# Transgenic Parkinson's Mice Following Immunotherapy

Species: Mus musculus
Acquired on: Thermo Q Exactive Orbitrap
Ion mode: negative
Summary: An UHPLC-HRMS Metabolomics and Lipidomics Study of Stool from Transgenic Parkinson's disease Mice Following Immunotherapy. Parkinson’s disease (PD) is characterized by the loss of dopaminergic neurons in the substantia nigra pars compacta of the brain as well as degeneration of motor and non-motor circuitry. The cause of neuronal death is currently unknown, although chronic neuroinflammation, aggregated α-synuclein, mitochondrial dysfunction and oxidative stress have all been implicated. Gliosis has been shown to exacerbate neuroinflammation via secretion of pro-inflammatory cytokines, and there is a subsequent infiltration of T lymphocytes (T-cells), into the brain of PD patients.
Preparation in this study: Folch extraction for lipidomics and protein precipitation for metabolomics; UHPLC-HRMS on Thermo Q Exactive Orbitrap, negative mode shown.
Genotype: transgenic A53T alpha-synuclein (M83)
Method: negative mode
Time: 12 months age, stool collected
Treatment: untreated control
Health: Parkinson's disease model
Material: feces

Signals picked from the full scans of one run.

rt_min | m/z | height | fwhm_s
0.60 | 934.774 | 1.8e4 | 6
0.60 | 725.890 | 1.7e4 | 2
0.60 | 281.860 | 1.6e4 | 2
0.61 | 641.214 | 6.7e4 | 6
0.61 | 333.838 | 4.7e4 | 10
0.61 | 942.117 | 3.5e4 | 5
0.61 | 293.884 | 3.4e4 | 5
0.61 | 255.861 | 3.2e4 | 5
0.61 | 676.245 | 3.0e4 | 3
0.61 | 641.852 | 2.4e4 | 5
0.61 | 299.919 | 2.2e4 | 27
0.61 | 409.897 | 2.0e4 | 2
0.61 | 806.809 | 2.0e4 | 3
0.61 | 226.989 | 2.0e4 | 4
0.61 | 592.150 | 7.0e4 | 6
0.61 | 490.353 | 4.6e4 | 7
0.61 | 356.105 | 3.7e4 | 5
0.61 | 345.893 | 3.3e4 | 15
0.61 | 335.835 | 3.0e4 | 13
0.61 | 626.333 | 2.4e4 | 9
0.61 | 327.921 | 2.4e4 | 16
0.61 | 369.276 | 2.2e4 | 3
0.62 | 248.998 | 4.5e4 | 6
0.62 | 539.357 | 4.4e4 | 8
0.62 | 455.241 | 3.6e4 | 7
0.62 | 561.316 | 2.6e4 | 6
0.62 | 232.885 | 2.5e4 | 15
0.62 | 257.048 | 2.4e4 | 2
0.62 | 465.840 | 1.5e4 | 5
0.63 | 274.960 | 4.1e4 | 14
0.63 | 671.171 | 2.4e4 | 6
0.63 | 248.927 | 2.2e4 | 3
0.63 | 269.212 | 2.0e4 | 19
0.63 | 241.964 | 2.0e4 | 5
0.63 | 377.888 | 1.7e4 | 9
0.63 | 599.871 | 1.6e4 | 7
0.63 | 589.303 | 6.4e4 | 9
0.63 | 293.212 | 3.0e4 | 7
0.63 | 595.818 | 2.7e4 | 15
0.63 | 384.968 | 2.0e4 | 14
0.64 | 327.867 | 4.7e4 | 61
0.64 | 781.562 | 4.3e4 | 3
0.64 | 597.819 | 3.6e4 | 14
0.64 | 350.242 | 3.1e4 | 8
0.64 | 391.201 | 2.7e4 | 4
0.64 | 602.848 | 2.4e4 | 18
0.64 | 945.135 | 2.3e4 | 7
0.64 | 212.877 | 1.7e4 | 3
0.64 | 291.952 | 1.7e4 | 7
0.64 | 808.157 | 4.7e4 | 8
0.64 | 607.845 | 4.1e4 | 14
0.64 | 516.149 | 3.3e4 | 6
0.64 | 399.888 | 3.0e4 | 15
0.64 | 602.180 | 2.8e4 | 3
0.64 | 222.961 | 2.5e4 | 14
0.64 | 620.903 | 2.5e4 | 7
0.64 | 334.897 | 2.4e4 | 23
0.64 | 549.242 | 2.2e4 | 5
0.64 | 793.192 | 1.7e4 | 2
0.64 | 207.931 | 1.4e4 | 4
0.65 | 323.869 | 6.7e4 | 18
0.65 | 250.847 | 5.2e4 | 13
0.65 | 400.883 | 4.0e4 | 19
0.65 | 325.866 | 3.7e4 | 11
0.65 | 212.902 | 2.9e4 | 3
0.65 | 230.904 | 2.2e4 | 7
0.65 | 226.989 | 2.1e4 | 7
0.65 | 520.857 | 1.7e4 | 6
0.65 | 742.822 | 1.4e4 | 3
0.66 | 944.131 | 3.6e4 | 7
0.66 | 312.172 | 3.5e4 | 8
0.66 | 445.876 | 3.1e4 | 24
0.66 | 339.911 | 3.1e4 | 16
0.66 | 204.964 | 1.9e4 | 5
0.66 | 490.203 | 1.8e4 | 5
0.66 | 1065.142 | 1.7e4 | 5
0.66 | 297.849 | 1.5e4 | 8
0.66 | 233.882 | 6.1e4 | 19
0.66 | 527.260 | 3.3e4 | 6
0.66 | 292.163 | 1.8e4 | 2
0.66 | 522.797 | 1.8e4 | 9
0.66 | 696.858 | 1.7e4 | 5
0.67 | 394.294 | 5.7e4 | 7
0.67 | 604.195 | 5.2e4 | 6
0.67 | 590.306 | 3.1e4 | 9
0.67 | 947.140 | 2.8e4 | 6
0.67 | 929.168 | 2.6e4 | 5
0.67 | 248.939 | 2.0e4 | 10
0.67 | 794.864 | 1.9e4 | 6
0.67 | 277.144 | 1.7e4 | 4
0.67 | 808.834 | 1.7e4 | 7
0.67 | 719.859 | 1.7e4 | 4
0.67 | 244.900 | 6.6e4 | 8
0.67 | 784.581 | 4.8e4 | 6
0.67 | 407.899 | 4.5e4 | 19
0.67 | 463.231 | 2.4e4 | 8
0.67 | 328.903 | 2.3e4 | 23
0.67 | 333.938 | 1.6e4 | 3
0.68 | 231.931 | 4.1e4 | 36
0.68 | 673.187 | 3.6e4 | 8
0.68 | 740.170 | 3.2e4 | 5
0.68 | 248.993 | 2.4e4 | 5
0.68 | 252.844 | 2.3e4 | 12
0.68 | 236.908 | 2.3e4 | 16
0.68 | 343.950 | 1.5e4 | 4
0.69 | 460.276 | 4.1e4 | 7
0.69 | 226.911 | 3.4e4 | 10
0.69 | 491.210 | 3.1e4 | 6
0.69 | 392.315 | 2.1e4 | 6
0.69 | 449.946 | 2.1e4 | 10
0.69 | 952.134 | 2.1e4 | 5
0.69 | 378.893 | 1.7e4 | 4
0.69 | 255.965 | 1.7e4 | 9
0.69 | 520.962 | 1.6e4 | 3
0.69 | 247.879 | 7.1e4 | 26
0.69 | 521.243 | 4.3e4 | 7
0.69 | 536.207 | 3.4e4 | 6
0.70 | 428.929 | 3.9e4 | 14
0.71 | 355.891 | 5.1e4 | 10
0.71 | 372.886 | 2.6e4 | 11
0.71 | 254.899 | 2.0e4 | 24
0.71 | 391.940 | 2.0e4 | 6
0.71 | 427.262 | 1.8e4 | 5
0.71 | 560.883 | 1.8e4 | 8
0.71 | 259.900 | 1.7e4 | 12
0.71 | 832.834 | 1.7e4 | 6
0.71 | 383.291 | 1.8e4 | 5
0.71 | 235.900 | 1.7e4 | 21
0.71 | 741.174 | 1.6e4 | 3
0.71 | 620.835 | 1.5e4 | 3
0.72 | 212.878 | 5.9e4 | 3
0.72 | 200.859 | 4.3e4 | 12
0.72 | 248.998 | 3.2e4 | 3
0.72 | 591.319 | 2.9e4 | 8
0.72 | 346.891 | 2.5e4 | 20
0.72 | 457.332 | 1.4e4 | 5
0.73 | 271.228 | 3.7e4 | 12
0.73 | 249.876 | 2.7e4 | 23
0.73 | 503.338 | 1.6e4 | 4
0.73 | 241.964 | 1.4e4 | 5
0.73 | 343.227 | 1.4e4 | 4
0.73 | 742.822 | 1.3e4 | 3
0.73 | 505.373 | 5.0e4 | 7
0.73 | 393.882 | 5.0e4 | 22
0.73 | 456.924 | 3.1e4 | 14
0.73 | 416.873 | 1.6e4 | 13
0.73 | 517.253 | 1.3e4 | 6
0.74 | 212.935 | 2.6e4 | 17
0.74 | 548.871 | 1.4e4 | 4
0.74 | 307.937 | 1.4e4 | 5
0.75 | 212.919 | 6.4e4 | 7
0.75 | 455.316 | 3.3e4 | 17
0.75 | 407.862 | 1.8e4 | 14
0.75 | 440.890 | 1.8e4 | 22
0.75 | 505.896 | 1.7e4 | 32
0.75 | 242.913 | 1.6e4 | 17
0.75 | 303.913 | 1.6e4 | 11
0.75 | 469.780 | 1.4e4 | 22
0.75 | 587.920 | 1.3e4 | 6
0.75 | 409.897 | 2.1e4 | 14
0.75 | 689.840 | 1.9e4 | 20
0.75 | 296.841 | 1.8e4 | 13
0.75 | 381.958 | 1.4e4 | 4
0.75 | 381.922 | 1.3e4 | 9
0.76 | 477.846 | 5.6e4 | 12
0.76 | 328.874 | 2.5e4 | 56
0.76 | 421.914 | 1.7e4 | 3
0.76 | 373.929 | 1.6e4 | 13
0.76 | 211.920 | 1.5e4 | 17
0.76 | 341.788 | 1.3e4 | 6
0.76 | 399.830 | 6.6e4 | 16
0.76 | 312.836 | 5.2e4 | 15
0.76 | 464.805 | 2.2e4 | 16
0.76 | 359.877 | 2.0e4 | 10
0.76 | 378.862 | 1.4e4 | 2
0.77 | 505.880 | 2.7e4 | 21
0.77 | 287.850 | 2.7e4 | 13
0.77 | 356.105 | 2.4e4 | 8
0.77 | 339.791 | 2.1e4 | 14
0.77 | 473.854 | 2.1e4 | 9
0.77 | 281.860 | 1.6e4 | 7
0.77 | 437.893 | 1.5e4 | 12
0.78 | 406.891 | 5.4e4 | 81
0.78 | 451.945 | 3.4e4 | 20
0.78 | 312.904 | 2.0e4 | 19
0.78 | 412.896 | 1.9e4 | 22
0.78 | 331.882 | 1.4e4 | 5
0.78 | 672.787 | 1.3e4 | 6
0.79 | 508.877 | 4.5e4 | 27
0.79 | 376.927 | 2.5e4 | 11
0.79 | 226.988 | 1.9e4 | 24
0.79 | 398.834 | 1.9e4 | 14
0.79 | 553.865 | 4.8e4 | 14
0.79 | 476.850 | 3.2e4 | 14
0.79 | 596.766 | 2.6e4 | 13
0.79 | 258.908 | 1.9e4 | 18
0.79 | 425.889 | 1.6e4 | 17
0.79 | 477.322 | 1.5e4 | 7
0.80 | 561.796 | 6.5e4 | 14
0.80 | 448.811 | 5.0e4 | 10
0.80 | 211.924 | 2.8e4 | 17
0.80 | 478.845 | 1.7e4 | 15
0.80 | 274.829 | 1.5e4 | 29
0.80 | 676.783 | 1.3e4 | 6
0.81 | 506.816 | 1.4e4 | 8
0.81 | 538.631 | 1.3e4 | 16
0.81 | 483.780 | 1.3e4 | 10
0.81 | 354.843 | 6.1e4 | 32
0.81 | 573.867 | 1.3e4 | 10
0.82 | 533.800 | 2.0e4 | 24
0.82 | 463.343 | 1.7e4 | 5
0.82 | 684.845 | 1.7e4 | 25
0.83 | 373.238 | 6.0e4 | 8
0.83 | 212.883 | 5.6e4 | 4
0.83 | 606.794 | 2.4e4 | 12
0.83 | 248.924 | 2.2e4 | 3
0.83 | 779.825 | 4.4e4 | 37
0.83 | 432.859 | 3.1e4 | 24
0.83 | 279.818 | 2.1e4 | 31
0.83 | 385.010 | 1.4e4 | 6
0.84 | 212.953 | 2.0e4 | 13
0.84 | 384.854 | 1.5e4 | 7
0.84 | 554.867 | 1.4e4 | 9
0.84 | 212.828 | 1.3e4 | 12
0.84 | 303.814 | 1.2e4 | 3
0.85 | 725.890 | 2.1e4 | 15
0.85 | 675.785 | 3.5e4 | 11
0.85 | 212.886 | 2.7e4 | 9
0.86 | 333.898 | 1.3e4 | 7
0.87 | 212.892 | 2.2e4 | 15
0.87 | 276.826 | 1.8e4 | 29
0.87 | 473.326 | 1.7e4 | 7
0.88 | 578.141 | 2.8e4 | 8
0.88 | 469.852 | 2.2e4 | 36
0.88 | 850.090 | 1.8e4 | 9
0.88 | 375.254 | 1.6e4 | 10
0.88 | 226.969 | 1.4e4 | 8
0.89 | 271.831 | 4.1e4 | 28
0.89 | 363.254 | 2.4e4 | 10
0.89 | 714.116 | 2.2e4 | 9
0.89 | 633.822 | 1.8e4 | 17
0.89 | 250.145 | 1.3e4 | 6
0.89 | 549.186 | 1.7e4 | 9
0.89 | 510.153 | 1.4e4 | 4
0.90 | 212.942 | 6.4e4 | 3
0.91 | 854.738 | 1.7e4 | 39
0.91 | 617.453 | 1.6e4 | 6
0.91 | 641.853 | 3.5e4 | 32
0.93 | 356.105 | 2.7e4 | 5
0.93 | 248.998 | 2.5e4 | 3
0.93 | 212.946 | 2.1e4 | 2
0.93 | 226.942 | 1.3e4 | 4
0.93 | 416.873 | 1.3e4 | 7
0.94 | 761.820 | 1.8e4 | 47
0.95 | 212.931 | 1.9e4 | 6
0.95 | 573.867 | 1.3e4 | 7
0.95 | 478.958 | 1.3e4 | 5
0.96 | 669.816 | 3.4e4 | 57
0.96 | 456.846 | 1.3e4 | 8
0.97 | 760.777 | 1.8e4 | 53
0.97 | 896.752 | 1.6e4 | 27
0.97 | 594.836 | 1.6e4 | 35
0.97 | 212.937 | 2.2e4 | 5
0.97 | 248.993 | 1.9e4 | 5
0.97 | 646.785 | 1.3e4 | 5
0.97 | 479.880 | 1.2e4 | 7
0.98 | 662.823 | 5.8e4 | 63
0.98 | 514.852 | 1.7e4 | 2
0.99 | 212.945 | 3.7e4 | 4
0.99 | 465.841 | 1.9e4 | 49
1.00 | 840.786 | 1.5e4 | 7
1.01 | 399.254 | 5.6e4 | 9
1.01 | 835.774 | 2.3e4 | 60
1.01 | 738.266 | 1.3e4 | 5
1.01 | 976.761 | 1.3e4 | 14
1.01 | 537.903 | 1.6e4 | 13
1.01 | 543.858 | 1.3e4 | 21
1.03 | 459.844 | 3.8e4 | 77
1.03 | 248.921 | 3.2e4 | 9
1.03 | 945.787 | 1.4e4 | 5
1.04 | 461.845 | 3.6e4 | 128
1.04 | 730.811 | 2.6e4 | 42
1.04 | 813.803 | 2.4e4 | 41
1.04 | 248.981 | 1.9e4 | 16
1.04 | 212.928 | 1.6e4 | 14
1.04 | 384.976 | 1.3e4 | 3
1.05 | 970.744 | 4.6e4 | 207
1.05 | 701.809 | 3.0e4 | 40
1.05 | 951.770 | 2.6e4 | 39
1.05 | 511.899 | 2.1e4 | 33
1.05 | 667.845 | 2.1e4 | 34
1.05 | 866.787 | 1.9e4 | 92
1.05 | 537.817 | 1.4e4 | 106
1.05 | 741.862 | 1.2e4 | 6
1.05 | 934.774 | 3.4e4 | 165
1.06 | 339.200 | 6.6e4 | 12
1.06 | 463.842 | 4.6e4 | 197
1.06 | 317.875 | 1.5e4 | 31
1.07 | 377.270 | 6.5e4 | 10
1.07 | 590.801 | 1.5e4 | 14
1.07 | 679.821 | 1.5e4 | 29
1.07 | 689.809 | 1.5e4 | 23
1.07 | 269.212 | 1.3e4 | 14
1.07 | 686.839 | 1.2e4 | 3
1.07 | 803.791 | 6.4e4 | 143
1.07 | 939.765 | 3.8e4 | 190
1.07 | 664.819 | 2.2e4 | 62
1.07 | 491.263 | 2.0e4 | 9
1.07 | 212.896 | 1.8e4 | 4
1.07 | 1360.696 | 1.3e4 | 3
1.08 | 596.892 | 1.3e4 | 10
1.09 | 567.831 | 3.1e4 | 34
1.09 | 796.800 | 1.7e4 | 55
1.09 | 421.296 | 5.0e4 | 8
1.09 | 466.836 | 4.4e4 | 129
1.09 | 425.990 | 1.9e4 | 60
1.09 | 633.822 | 1.3e4 | 5
1.09 | 692.790 | 1.3e4 | 13
1.10 | 300.903 | 1.3e4 | 10
1.11 | 502.964 | 2.1e4 | 54
1.11 | 375.290 | 2.5e4 | 8
1.11 | 514.933 | 1.8e4 | 8
1.12 | 798.798 | 4.5e4 | 171
1.12 | 248.917 | 3.7e4 | 4
1.12 | 749.483 | 1.7e4 | 6
1.12 | 726.800 | 1.4e4 | 7
1.13 | 249.000 | 4.1e4 | 6
1.13 | 385.011 | 2.5e4 | 6
1.13 | 972.740 | 2.5e4 | 56
1.13 | 384.852 | 2.2e4 | 4
1.13 | 469.872 | 1.8e4 | 59
1.13 | 248.985 | 1.6e4 | 6
1.14 | 724.799 | 2.1e4 | 43
1.14 | 932.775 | 1.4e4 | 19
1.15 | 645.854 | 2.9e4 | 64
1.15 | 1078.786 | 1.3e4 | 8
1.16 | 248.908 | 1.5e4 | 4
1.16 | 212.870 | 1.4e4 | 8
1.17 | 541.858 | 4.9e4 | 169
1.17 | 836.765 | 4.3e4 | 171
1.17 | 965.742 | 1.4e4 | 5
1.17 | 971.751 | 1.4e4 | 19
1.17 | 212.896 | 2.1e4 | 7
1.17 | 566.837 | 1.8e4 | 48
1.17 | 384.976 | 1.3e4 | 3
1.18 | 650.811 | 1.5e4 | 16
1.18 | 412.939 | 1.4e4 | 3
1.18 | 806.839 | 1.3e4 | 2
1.19 | 828.766 | 4.6e4 | 101
1.19 | 525.913 | 2.4e4 | 103
1.19 | 659.826 | 2.3e4 | 47
1.19 | 382.828 | 2.1e4 | 241
1.19 | 248.935 | 1.8e4 | 3
1.19 | 840.787 | 1.3e4 | 5
1.19 | 554.886 | 2.9e4 | 53
1.19 | 805.789 | 2.6e4 | 53
1.19 | 462.912 | 2.4e4 | 95
1.19 | 466.871 | 1.3e4 | 9
1.20 | 1087.746 | 1.5e4 | 30
1.21 | 586.903 | 1.9e4 | 62
1.21 | 478.886 | 1.8e4 | 58
1.21 | 1075.741 | 1.6e4 | 50
1.22 | 248.993 | 2.3e4 | 6
1.22 | 596.892 | 1.7e4 | 42
1.22 | 1078.785 | 1.4e4 | 2
1.23 | 356.105 | 3.2e4 | 5
1.23 | 327.921 | 1.3e4 | 10
1.23 | 248.997 | 2.2e4 | 6
1.23 | 248.930 | 1.9e4 | 13
1.24 | 478.893 | 1.4e4 | 13
1.26 | 433.332 | 1.8e4 | 11
1.26 | 1126.780 | 1.3e4 | 13
1.27 | 248.917 | 4.5e4 | 18
1.27 | 384.855 | 2.9e4 | 5
1.27 | 479.338 | 1.9e4 | 7
1.27 | 1017.894 | 1.7e4 | 49
1.27 | 520.877 | 1.6e4 | 21
1.27 | 838.791 | 1.3e4 | 6
1.28 | 450.927 | 5.5e4 | 84
1.28 | 690.861 | 5.2e4 | 52
1.29 | 522.797 | 1.9e4 | 110
1.29 | 416.873 | 1.3e4 | 9
1.30 | 339.911 | 1.3e4 | 3
1.30 | 640.911 | 1.2e4 | 2
1.30 | 384.824 | 2.7e4 | 63
1.30 | 514.852 | 2.1e4 | 8
1.30 | 1090.745 | 1.5e4 | 15
1.30 | 686.839 | 1.4e4 | 15
1.31 | 918.803 | 1.3e4 | 16
1.32 | 249.013 | 1.5e4 | 2
1.32 | 248.985 | 1.4e4 | 3
1.32 | 648.872 | 1.3e4 | 2
1.32 | 735.795 | 1.2e4 | 8
1.32 | 540.330 | 4.3e4 | 7
1.32 | 248.993 | 2.3e4 | 8
1.33 | 356.105 | 4.1e4 | 4
1.33 | 212.897 | 1.8e4 | 9
1.33 | 599.871 | 1.6e4 | 45
1.33 | 590.918 | 1.3e4 | 2
1.33 | 505.896 | 1.3e4 | 6
